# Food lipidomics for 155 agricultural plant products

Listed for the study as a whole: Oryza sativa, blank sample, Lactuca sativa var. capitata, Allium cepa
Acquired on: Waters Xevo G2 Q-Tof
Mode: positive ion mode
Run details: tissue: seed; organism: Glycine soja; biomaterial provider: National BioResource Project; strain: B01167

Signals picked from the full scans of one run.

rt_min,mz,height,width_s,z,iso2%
1.64,573.304,1.2e3,4,-,-
1.64,171.102,1.0e3,16,-,-
1.64,187.100,1.0e3,5,-,-
1.64,139.049,1.0e3,13,-,-
1.64,213.147,9.3e2,3,-,-
1.64,179.108,7.5e2,20,-,-
1.64,482.322,7.1e2,4,-,-
1.64,287.182,6.0e2,9,-,-
1.65,225.115,9.4e2,4,-,-
1.65,153.092,8.1e2,27,-,-
1.65,239.128,6.2e2,4,-,-
1.66,197.155,7.3e2,27,-,-
1.66,141.096,6.7e2,4,-,-
1.67,169.123,6.1e2,10,-,-
1.68,255.163,8.7e2,5,-,-
1.68,559.310,7.9e2,3,-,-
1.68,225.147,7.2e2,11,-,-
1.68,640.285,5.7e2,3,-,-
1.69,324.292,1.1e3,6,-,-
1.69,151.100,7.4e2,7,-,-
1.69,262.160,5.6e2,6,-,-
1.70,165.092,8.1e2,13,-,-
1.70,840.549,7.4e2,5,1,-
1.70,269.136,6.1e2,9,-,-
1.71,403.231,1.0e3,6,-,-
1.71,845.507,7.1e2,6,-,-
1.71,197.159,6.2e2,8,-,-
1.72,213.115,8.7e2,8,-,-
1.72,269.173,6.4e2,5,-,-
1.73,197.118,8.6e2,28,-,-
1.73,253.182,8.2e2,5,-,-
1.73,403.238,7.2e2,8,-,-
1.73,123.117,6.8e2,4,-,-
1.73,239.131,6.7e2,7,-,-
1.73,127.076,6.1e2,10,-,-
1.74,311.295,2.1e3,14,-,-
1.74,516.246,8.2e2,4,-,-
1.74,225.112,6.3e2,4,-,-
1.74,302.198,5.9e2,10,-,-
1.76,480.305,1.0e3,6,-,-
